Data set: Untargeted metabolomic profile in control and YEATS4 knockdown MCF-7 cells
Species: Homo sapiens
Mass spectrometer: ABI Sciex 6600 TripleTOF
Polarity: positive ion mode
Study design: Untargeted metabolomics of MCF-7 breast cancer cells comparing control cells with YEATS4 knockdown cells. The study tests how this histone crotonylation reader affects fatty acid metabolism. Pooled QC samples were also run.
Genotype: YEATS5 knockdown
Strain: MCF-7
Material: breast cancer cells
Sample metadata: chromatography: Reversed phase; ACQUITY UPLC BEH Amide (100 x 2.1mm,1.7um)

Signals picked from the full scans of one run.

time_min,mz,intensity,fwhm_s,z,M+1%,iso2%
8.31,1175.422,4.9e3,3,1,52,-
8.31,570.828,2.8e3,3,-,-,-
8.31,570.579,2.1e3,3,2,81,-
8.31,831.460,1.4e3,5,-,-,-
8.31,1095.340,1.4e3,4,-,-,-
8.33,1095.139,1.4e3,3,-,-,-
8.34,364.217,4.5e3,3,2,31,-
8.34,250.103,3.6e3,58,-,-,-
8.40,348.229,1.4e3,6,3,40,-
8.42,521.339,3.7e3,11,2,54,-
8.42,216.640,1.3e3,3,-,-,-
8.43,347.896,2.0e3,10,-,-,-
8.43,487.233,1.5e3,8,1,25,-
8.43,425.061,1.4e3,32,-,-,-
8.43,124.090,8.6e3,123,-,-,-
8.43,400.163,5.3e3,58,-,-,-
8.43,158.097,3.8e3,79,-,-,-
8.43,671.026,3.5e3,3,3,95,-
8.43,298.108,2.3e3,19,-,-,-
8.43,401.159,1.4e3,38,-,-,-
8.44,426.064,1.5e3,45,-,-,-
8.48,373.259,2.6e3,6,-,-,-
8.48,403.217,1.9e3,9,1,27,-
8.50,260.207,9.4e3,6,1,15,-
8.51,72.083,5.2e3,9,-,-,-
8.53,857.510,4.3e3,7,-,-,-
8.53,779.735,4.3e3,6,-,-,-
8.54,714.674,7.9e3,4,-,-,-
8.54,779.552,7.7e3,4,-,-,-
8.54,714.839,6.2e3,5,-,-,-
8.54,952.450,4.7e3,6,-,-,-
8.54,857.607,4.4e3,7,-,-,-
8.54,1071.507,4.0e3,4,-,-,-
8.54,952.563,4.0e3,6,-,-,-
8.54,1071.634,3.7e3,4,-,-,-
8.54,952.785,3.5e3,4,-,-,-
8.54,1071.384,3.2e3,4,2,74,-
8.54,715.009,3.2e3,3,-,-,-
8.54,779.917,3.1e3,7,-,-,-
8.54,716.507,3.1e3,3,-,-,-
8.54,859.602,2.7e3,5,-,-,-
8.54,952.339,2.5e3,6,3,196,-
8.54,1074.383,2.5e3,6,-,-,-
8.54,952.896,2.4e3,5,-,-,-
8.54,659.929,2.3e3,5,-,-,-
8.54,954.896,2.2e3,4,3,94,-
8.54,659.775,2.1e3,5,-,-,-
8.54,859.708,2.0e3,5,-,-,-
8.54,1071.260,2.0e3,4,2,137,-
8.54,1074.132,1.9e3,4,2,70,-
8.54,1072.008,1.7e3,4,-,-,-
8.54,661.466,1.5e3,5,-,-,-
8.54,152.075,1.4e3,85,-,-,-
8.54,715.178,1.4e3,3,-,-,-
8.54,954.781,1.3e3,7,3,194,-
8.55,659.851,2.9e3,7,-,-,-
8.55,955.005,2.5e3,4,-,-,-
8.55,955.340,1.7e3,6,-,-,-
8.56,179.135,4.9e3,6,2,20,-
8.56,1074.258,2.2e3,5,-,-,-
8.56,861.804,1.6e3,7,-,-,-
8.57,230.194,1.5e3,8,-,-,-
8.60,485.328,6.5e3,5,1,24,-
8.61,234.654,1.7e3,5,2,32,-
8.63,343.247,2.4e3,10,1,25,-
8.66,298.199,9.5e3,19,1,16,3
8.68,185.637,1.4e3,8,-,-,-
8.79,409.227,1.8e3,7,1,22,-
8.88,145.012,1.8e3,72,-,-,-
8.88,234.166,1.6e3,12,2,26,-
8.88,466.321,1.4e3,12,1,33,-
8.90,233.664,6.0e3,11,-,-,-
8.98,83.063,4.4e3,80,-,-,-
8.98,111.078,4.0e3,79,-,-,-
8.98,171.101,1.4e3,84,-,-,-
8.98,93.047,3.5e3,75,-,-,-
9.06,710.111,1.5e3,5,-,-,-
9.15,503.340,1.6e3,9,-,-,-
9.15,709.965,1.3e3,25,-,-,-
9.16,157.085,6.7e3,77,-,-,-
9.16,252.173,4.2e3,10,2,27,-
9.29,95.063,2.3e3,77,-,-,-
9.35,140.006,2.7e3,103,-,-,-
9.35,252.177,1.7e3,4,-,-,-
9.43,98.978,8.7e3,88,-,-,-
9.44,188.182,1.8e3,52,-,-,-
9.45,178.064,2.4e3,35,-,-,-
9.47,118.090,9.2e3,106,-,-,-
9.49,310.213,2.3e3,70,1,24,6
9.49,252.180,1.9e3,14,-,-,-
9.51,301.153,1.5e3,60,1,25,-
9.53,208.177,5.6e3,7,1,15,-
9.53,237.205,3.2e3,8,-,-,-
9.53,680.509,1.8e3,5,1,47,12
9.55,708.543,3.0e3,4,1,47,15
9.55,663.483,2.4e3,5,1,45,16
9.55,537.416,1.8e3,4,1,31,10
9.55,560.495,1.5e3,5,1,38,-
9.55,515.433,1.4e3,5,1,35,-
9.55,532.459,1.4e3,5,1,39,15
